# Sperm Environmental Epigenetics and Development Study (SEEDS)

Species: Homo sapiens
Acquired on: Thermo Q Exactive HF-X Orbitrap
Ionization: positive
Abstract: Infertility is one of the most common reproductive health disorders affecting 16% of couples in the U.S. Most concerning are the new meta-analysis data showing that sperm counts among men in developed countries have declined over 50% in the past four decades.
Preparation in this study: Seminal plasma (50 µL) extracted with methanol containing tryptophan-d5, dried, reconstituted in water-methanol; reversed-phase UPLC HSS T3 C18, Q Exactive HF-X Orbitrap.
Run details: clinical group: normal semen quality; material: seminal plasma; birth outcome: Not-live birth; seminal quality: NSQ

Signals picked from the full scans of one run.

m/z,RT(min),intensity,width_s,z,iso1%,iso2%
409.219,7.54,7.8e6,5,-,-,-
620.304,7.54,4.9e6,5,-,-,-
333.206,7.54,3.1e6,5,-,-,-
625.325,7.54,2.9e6,14,-,-,-
436.269,7.54,2.0e6,6,-,-,-
625.526,7.54,1.5e6,13,-,-,-
521.105,7.54,1.5e6,5,-,-,-
316.212,7.54,1.3e6,8,-,-,-
826.412,7.54,1.1e6,13,-,-,-
781.655,7.54,8.4e5,13,-,-,-
617.314,7.56,1.7e6,5,-,-,-
661.131,7.56,8.6e5,9,-,-,-
833.747,7.59,3.2e6,6,3,86,-
833.580,7.59,2.2e6,6,3,145,-
833.414,7.59,7.1e5,6,-,-,-
740.980,7.62,1.4e7,5,-,-,-
741.180,7.62,1.2e7,5,-,-,-
741.381,7.62,9.3e6,5,-,-,-
740.779,7.62,6.8e6,5,1,30,-
741.581,7.62,4.7e6,5,-,-,-
754.992,7.62,3.1e6,6,-,-,-
926.475,7.62,3.0e6,5,-,-,-
606.308,7.62,2.9e6,6,-,-,-
754.791,7.62,2.8e6,6,-,-,-
606.558,7.62,2.2e6,16,-,-,-
754.591,7.62,1.3e6,6,-,-,-
508.302,7.64,2.4e7,5,1,29,-
134.996,7.64,8.5e6,16,-,-,-
394.259,7.64,6.6e6,6,1,22,-
749.985,7.64,5.8e6,5,-,-,-
749.785,7.64,3.8e6,6,-,-,-
750.386,7.64,2.3e6,5,-,-,-
755.192,7.64,1.8e6,6,-,-,-
755.393,7.64,1.5e6,6,-,-,-
438.285,7.64,1.1e6,8,-,-,-
777.897,7.64,1.0e6,11,-,-,-
197.006,7.64,6.8e5,114,-,-,-
139.073,7.67,2.2e7,10,-,-,-
482.275,7.67,1.3e7,5,-,-,-
132.958,7.67,1.2e7,14,-,-,-
166.985,7.67,1.2e7,24,-,-,-
197.128,7.67,4.2e6,5,-,-,-
396.274,7.70,7.6e6,16,1,21,-
197.078,7.70,4.3e6,8,-,-,-
752.717,7.70,6.9e5,17,-,-,-
612.711,7.72,1.5e7,13,1,4,-
613.112,7.72,9.0e6,13,-,-,-
899.460,7.72,3.6e6,6,-,-,-
899.660,7.72,2.3e6,13,-,-,-
899.260,7.72,2.0e6,11,-,-,-
899.861,7.72,1.8e6,11,-,-,-
749.718,7.72,1.7e6,6,-,-,-
749.551,7.72,1.6e6,6,3,86,-
899.060,7.72,1.0e6,5,-,-,-
625.111,7.75,6.8e6,5,-,-,-
777.146,7.75,6.6e6,8,-,-,-
777.397,7.75,3.9e6,6,-,-,-
777.647,7.75,2.1e6,11,-,-,-
470.265,7.75,1.6e6,11,-,-,-
410.253,7.75,1.6e6,5,-,-,-
665.550,7.78,1.0e7,5,-,-,-
639.577,7.78,4.4e6,5,-,-,-
648.062,7.78,3.8e6,5,-,-,-
527.344,7.78,3.5e6,5,-,-,-
645.324,7.78,1.3e6,6,-,-,-
274.201,7.80,6.5e6,6,-,-,-
554.615,7.83,8.4e5,13,-,-,-
163.977,7.86,2.0e7,21,-,-,-
118.123,7.86,1.8e7,21,-,-,-
196.003,7.86,1.5e7,40,-,-,-
612.912,7.86,1.4e7,13,-,-,-
118.979,7.86,1.3e7,153,-,-,-
765.637,7.86,1.3e7,8,2,57,-
765.387,7.86,9.3e6,8,2,137,-
612.511,7.86,9.0e6,13,-,-,-
895.040,7.86,6.2e6,5,-,-,-
894.840,7.86,4.8e6,5,-,-,-
895.441,7.86,4.1e6,5,-,-,-
757.385,7.86,1.9e6,8,-,-,-
213.110,7.86,1.2e6,11,-,-,-
700.897,7.86,6.8e5,14,-,-,-
134.997,7.88,8.1e6,8,-,-,-
411.235,7.88,4.8e6,8,-,-,-
335.221,7.88,1.8e6,8,-,-,-
371.243,7.88,1.2e6,10,-,-,-
908.265,7.88,1.1e6,8,-,-,-
908.064,7.88,9.2e5,6,-,-,-
966.148,7.88,7.2e5,6,-,-,-
195.063,7.88,7.1e5,11,-,-,-
657.834,7.91,3.4e6,5,-,-,-
362.168,7.91,3.1e6,6,-,-,-
340.187,7.91,2.8e6,6,-,-,-
479.275,7.91,2.4e6,5,-,-,-
611.648,7.91,2.0e6,10,3,105,-
965.814,7.91,1.5e6,8,-,-,-
420.274,7.91,1.4e6,10,-,-,-
965.646,7.91,1.1e6,8,3,114,-
908.466,7.91,8.1e5,10,-,-,-
757.054,7.91,8.0e5,10,-,-,-
618.321,7.94,2.2e6,5,-,-,-
700.144,7.94,1.5e6,16,-,-,-
560.316,7.94,6.5e5,22,-,-,-
634.579,7.96,5.9e6,5,-,-,-
634.328,7.96,3.7e6,5,2,108,-
386.695,7.96,1.6e6,10,-,-,-
438.249,7.99,1.7e6,6,-,-,-
317.136,7.99,1.5e6,6,-,-,-
181.029,7.99,1.1e6,215,-,-,-
332.243,8.02,6.7e6,8,-,-,-
645.336,8.02,5.8e6,8,2,88,-
227.125,8.02,4.4e6,5,-,-,-
169.084,8.02,2.3e6,5,-,-,-
109.101,8.02,2.0e6,6,-,-,-
231.154,8.02,2.0e6,8,-,-,-
481.291,8.02,1.1e6,13,-,-,-
129.091,8.02,8.8e5,8,-,-,-
222.149,8.02,6.8e5,6,-,-,-
132.958,8.04,1.2e7,13,-,-,-
183.099,8.04,9.0e5,8,-,-,-
617.719,8.07,2.0e7,8,-,-,-
771.396,8.07,1.6e7,8,2,148,-
617.318,8.07,1.5e7,8,-,-,-
617.920,8.07,1.3e7,8,-,-,-
618.120,8.07,7.2e6,8,-,-,-
245.157,8.07,4.1e6,8,2,24,-
716.867,8.07,2.7e6,5,1,40,-
408.238,8.07,2.5e6,10,-,-,-
717.619,8.07,2.1e6,5,-,-,-
777.393,8.07,1.1e6,11,-,-,-
781.133,8.07,1.1e6,6,-,-,-
628.302,8.07,1.0e6,5,-,-,-
625.308,8.07,9.6e5,11,-,-,-
628.502,8.07,9.2e5,11,-,-,-
85.736,8.07,8.8e5,11,-,-,-
624.908,8.07,8.8e5,5,-,-,-
777.142,8.07,8.7e5,6,-,-,-
781.384,8.07,8.4e5,6,-,-,-
85.764,8.07,7.6e5,11,-,-,-
784.876,8.07,7.2e5,11,2,108,-
625.509,8.07,7.0e5,10,-,-,-
785.126,8.07,6.4e5,10,-,-,-
173.029,8.10,2.1e7,11,-,-,-
196.003,8.10,1.7e7,11,-,-,-
166.985,8.10,1.3e7,21,-,-,-
363.178,8.10,7.4e6,6,-,-,-
410.254,8.10,2.2e6,10,-,-,-
287.164,8.10,1.9e6,5,-,-,-
407.204,8.12,1.6e7,6,1,20,-
367.211,8.12,5.3e6,5,-,-,-
349.201,8.12,3.8e6,5,-,-,-
331.190,8.12,3.1e6,5,-,-,-
634.581,8.15,1.2e7,6,-,-,-
207.099,8.15,7.9e6,6,-,-,-
845.439,8.15,3.9e6,6,3,81,-
635.081,8.15,3.6e6,6,-,-,-
163.075,8.15,3.5e6,5,-,-,-
167.107,8.15,2.2e6,6,-,-,-
139.112,8.15,2.0e6,186,-,-,-
440.264,8.15,1.5e6,8,-,-,-
121.101,8.15,9.5e5,6,-,-,-
286.201,8.18,2.2e7,6,1,16,-
634.331,8.18,1.6e7,6,2,50,-
480.259,8.20,1.5e6,6,-,-,-
700.395,8.20,1.3e6,6,-,-,-
700.645,8.20,1.0e6,10,-,-,-
514.280,8.23,2.2e7,5,1,32,-
408.235,8.23,1.0e7,5,-,-,-
717.117,8.23,4.6e6,6,-,-,-
716.867,8.23,2.8e6,6,2,138,-
717.619,8.23,1.9e6,6,-,-,-
796.753,8.23,6.9e5,10,-,-,-
461.301,8.25,4.3e6,5,-,-,-
482.275,8.25,1.4e6,8,-,-,-
782.893,8.28,1.2e7,6,2,61,-
783.144,8.28,1.1e7,8,-,-,-
626.515,8.28,6.9e6,6,-,-,-
626.716,8.28,5.4e6,11,-,-,-
626.315,8.28,3.8e6,6,-,-,-
626.917,8.28,3.0e6,6,-,-,-
166.985,8.31,1.5e7,13,-,-,-
151.005,8.31,1.1e7,128,-,-,-
782.642,8.31,7.2e6,6,1,43,-
497.286,8.31,2.1e6,5,-,-,-
237.110,8.31,1.5e6,6,-,-,-
634.577,8.31,1.0e6,8,-,-,-
374.171,8.33,1.7e7,11,1,20,2
319.151,8.33,1.3e7,6,-,-,-
396.153,8.33,1.2e7,11,1,18,2
279.159,8.33,1.2e7,6,-,-,-
286.201,8.33,7.0e6,8,-,-,-
261.148,8.33,5.1e6,6,-,-,-
116.071,8.33,4.6e6,14,-,-,-
222.576,8.33,1.5e6,11,2,24,-
665.325,8.33,9.7e5,17,-,-,-
444.144,8.33,6.6e5,9,-,-,-
412.118,8.33,5.9e5,8,-,-,-
365.193,8.36,1.8e7,5,-,-,-
420.274,8.36,3.1e6,11,1,25,-
452.264,8.36,1.5e6,6,-,-,-
409.220,8.39,3.5e6,11,-,-,-
333.206,8.39,1.4e6,9,-,-,-
369.227,8.39,1.2e6,14,-,-,-
181.084,8.41,5.1e6,6,-,-,-
185.115,8.41,3.1e6,9,-,-,-
167.104,8.41,1.2e6,6,-,-,-
665.577,8.41,1.2e6,9,-,-,-
223.130,8.41,1.0e6,13,-,-,-
502.267,8.41,8.1e5,9,-,-,-
330.227,8.41,6.9e5,9,-,-,-
789.153,8.44,1.7e6,5,-,-,-
788.902,8.44,1.6e6,11,-,-,-
631.323,8.44,8.4e5,10,-,-,-
964.808,8.46,5.5e6,5,-,-,-
503.250,8.46,1.7e6,5,-,-,-
151.005,8.49,1.1e7,5,-,-,-
514.280,8.49,6.7e6,5,1,34,-
103.075,8.49,3.7e6,321,1,6,-
634.579,8.49,1.7e6,5,-,-,-
463.317,8.49,1.4e6,9,-,-,-
163.977,8.52,2.3e7,33,-,-,-
195.099,8.52,3.4e6,6,-,-,-
679.356,8.52,7.5e5,8,-,-,-
631.524,8.52,6.8e5,10,-,-,-
516.296,8.54,5.2e6,5,1,32,-
357.188,8.54,2.2e6,8,-,-,-
789.404,8.54,9.2e5,11,-,-,-
235.094,8.54,7.5e5,6,-,-,-
783.139,8.57,1.2e6,16,-,-,-
724.875,8.57,7.0e5,11,2,45,-
211.130,8.60,2.8e6,5,-,-,-
376.248,8.62,5.0e6,8,-,-,-
409.220,8.65,1.8e7,6,1,21,-
333.206,8.65,6.8e6,6,-,-,-
369.227,8.65,5.9e6,6,1,19,-
351.216,8.65,5.6e6,6,-,-,-
315.195,8.65,2.0e6,6,-,-,-
213.096,8.65,1.9e6,8,-,-,-
425.185,8.65,1.8e6,8,-,-,-
422.290,8.65,1.4e6,6,-,-,-
682.556,8.65,1.1e6,16,-,-,-
853.195,8.65,9.3e5,14,-,-,-
297.185,8.65,8.5e5,13,-,-,-
852.944,8.65,8.3e5,16,-,-,-
682.757,8.65,8.2e5,24,1,66,-
166.985,8.68,1.9e7,21,-,-,-
396.274,8.68,7.8e5,5,-,-,-
124.038,8.68,6.4e5,223,-,-,-
683.963,8.68,6.3e5,10,-,-,-
684.164,8.68,6.1e5,16,-,-,-
118.123,8.70,2.3e7,54,-,-,-
134.997,8.70,9.1e6,79,-,-,-
229.141,8.70,5.8e6,10,1,10,-
171.033,8.70,2.7e6,201,-,-,-
161.012,8.70,2.3e6,79,-,-,-
175.026,8.70,1.9e6,225,-,-,-
181.029,8.70,1.1e6,91,-,-,-
149.003,8.70,1.0e6,46,-,-,-
482.275,8.70,9.8e5,5,-,-,-
241.954,8.70,7.2e5,201,-,-,-
325.201,8.70,6.8e5,6,-,-,-
683.159,8.70,6.5e5,14,-,-,-
389.193,8.73,7.3e6,5,-,-,-
140.068,8.73,4.0e6,119,-,-,-
349.201,8.73,3.3e6,5,-,-,-
172.033,8.73,2.4e6,201,-,-,-
532.291,8.73,2.2e6,8,-,-,-
174.029,8.73,1.8e6,201,-,-,-
516.296,8.73,1.7e6,11,1,32,-
177.018,8.73,7.4e5,115,-,-,-
853.446,8.73,6.1e5,22,1,69,54
163.133,8.76,2.9e6,5,-,-,-
502.266,8.76,1.6e6,6,-,-,-
165.089,8.76,1.3e6,10,-,-,-
125.096,8.76,8.9e5,10,-,-,-
143.107,8.76,6.0e5,64,-,-,-
487.255,8.79,1.4e6,5,-,-,-
687.565,8.79,1.1e6,11,-,-,-
687.364,8.79,9.0e5,8,-,-,-
682.958,8.79,7.6e5,19,-,-,-
858.953,8.79,7.6e5,10,-,-,-
196.003,8.81,2.1e7,45,-,-,-
132.958,8.81,1.5e7,54,1,2,-
136.990,8.81,6.0e6,201,-,-,-
310.201,8.81,1.3e6,11,-,-,-
407.204,8.81,1.2e6,5,-,-,-
174.032,8.81,9.8e5,268,-,-,-
135.033,8.81,8.8e5,55,-,-,-
859.205,8.81,7.4e5,10,-,-,-
219.028,8.81,6.0e5,131,-,-,-
330.227,8.84,8.0e6,5,-,-,-
161.096,8.84,2.2e6,6,-,-,-
239.125,8.84,1.7e6,6,-,-,-
405.188,8.84,1.7e6,6,-,-,-
365.196,8.84,1.4e6,6,-,-,-
116.984,8.84,1.4e6,75,-,-,-
347.185,8.84,8.5e5,5,-,-,-
98.984,8.87,9.4e6,6,-,-,-
155.047,8.87,3.4e6,5,-,-,-
127.016,8.87,1.4e6,5,-,-,-
131.011,8.87,1.1e6,5,-,-,-
687.966,8.87,8.4e5,13,-,-,-
137.133,8.89,6.5e5,20,-,-,-
273.167,8.92,1.3e6,11,-,-,-
223.094,8.92,7.8e5,15,-,-,-
195.087,8.94,1.7e6,20,-,-,-
461.265,8.94,1.3e6,6,-,-,-
181.071,8.94,1.2e6,22,-,-,-
794.190,8.97,1.8e7,8,-,-,-
793.389,8.97,1.7e7,6,-,-,-
804.774,8.97,2.0e6,5,-,-,-
801.179,8.97,1.6e6,5,-,-,-
232.162,8.97,1.2e6,6,-,-,-
233.078,9.00,1.4e7,4,-,-,-
345.167,9.00,5.4e6,4,-,-,-
223.130,9.00,3.5e6,9,1,10,-
213.110,9.00,2.6e6,8,-,-,-
305.174,9.00,2.5e6,4,-,-,-
149.060,9.00,2.4e6,4,-,-,-
163.061,9.00,2.1e6,19,-,-,-
191.104,9.00,1.6e6,8,-,-,-
409.190,9.02,1.6e7,4,-,-,-
281.190,9.02,8.3e6,4,-,-,-
456.241,9.02,4.7e6,4,-,-,-
246.165,9.02,2.7e6,6,-,-,-
91.054,9.02,2.2e6,7,-,-,-
257.136,9.02,2.1e6,14,-,-,-
259.169,9.02,2.0e6,6,-,-,-
205.122,9.02,1.8e6,4,-,-,-
420.238,9.02,1.6e6,7,-,-,-
129.070,9.02,1.5e6,4,-,-,-
189.037,9.02,1.5e6,20,-,-,-
105.070,9.02,1.3e6,6,-,-,-
117.070,9.02,1.1e6,9,-,-,-
133.101,9.02,1.1e6,6,-,-,-
151.112,9.02,9.2e5,8,-,-,-
93.070,9.02,7.9e5,9,-,-,-
141.071,9.02,6.9e5,8,-,-,-
331.190,9.05,2.3e7,6,1,22,-
452.300,9.05,2.2e7,6,1,28,-
391.209,9.05,1.6e7,7,1,21,-
351.216,9.05,1.0e7,6,1,23,-
333.206,9.05,5.6e6,6,-,-,-
405.158,9.05,4.5e6,6,-,-,-
367.211,9.05,3.4e6,6,-,-,-
313.180,9.05,3.1e6,8,-,-,-
421.131,9.05,1.7e6,6,-,-,-
166.985,9.07,2.0e7,17,-,-,-
101.096,9.07,1.9e6,102,-,-,-
516.296,9.07,1.7e6,6,-,-,-
687.766,9.07,7.8e5,11,-,-,-
211.094,9.10,2.1e7,6,1,9,-
217.143,9.10,5.4e6,5,-,-,-
203.128,9.10,2.6e6,5,-,-,-
125.096,9.10,2.0e6,6,-,-,-
157.122,9.10,8.1e5,11,-,-,-
859.456,9.10,8.0e5,9,-,-,-
185.117,9.10,8.0e5,5,-,-,-
143.034,9.10,7.9e5,166,-,-,-
450.285,9.12,1.6e7,6,1,28,-
741.359,9.12,9.3e6,6,2,56,-
741.108,9.12,6.0e6,11,2,120,-
390.227,9.12,3.0e6,6,-,-,-
593.288,9.12,2.8e6,5,-,-,-
725.134,9.15,2.4e6,5,-,-,-
409.220,9.15,2.2e6,6,-,-,-
197.006,9.17,9.4e5,129,-,-,-
195.018,9.17,6.7e5,397,-,-,-
345.167,9.20,2.3e7,6,1,18,-
305.175,9.20,1.4e7,6,-,-,-
378.200,9.20,1.2e7,5,-,-,-
371.183,9.20,5.6e6,5,-,-,-
287.164,9.20,3.5e6,9,-,-,-
149.010,9.20,1.8e6,9,-,-,-
269.153,9.20,1.5e6,8,-,-,-
462.249,9.23,1.3e6,6,-,-,-
164.977,9.23,5.9e5,259,-,-,-
411.205,9.25,1.3e7,7,-,-,-
310.201,9.25,8.0e6,4,-,-,-
261.185,9.25,4.0e6,6,-,-,-
91.054,9.25,3.1e6,12,-,-,-
145.101,9.25,2.6e6,6,-,-,-
105.070,9.25,1.9e6,6,-,-,-
131.086,9.25,1.9e6,6,-,-,-
259.169,9.25,1.4e6,7,-,-,-
107.086,9.25,1.4e6,6,-,-,-
235.130,9.25,1.4e6,15,-,-,-
219.138,9.25,9.4e5,10,-,-,-
109.101,9.27,2.1e7,7,1,9,-
405.188,9.27,7.4e6,6,-,-,-
243.090,9.27,7.1e6,7,-,-,-
155.107,9.27,6.2e6,7,-,-,-
259.063,9.27,5.5e6,7,-,-,-
173.117,9.27,3.5e6,7,-,-,-
213.110,9.27,3.4e6,7,-,-,-
172.133,9.27,2.4e6,7,-,-,-
290.081,9.27,2.1e6,7,-,-,-
258.055,9.27,2.0e6,7,-,-,-
217.081,9.27,1.8e6,6,-,-,-
209.115,9.27,1.7e6,7,-,-,-
261.063,9.27,1.6e6,7,-,-,-
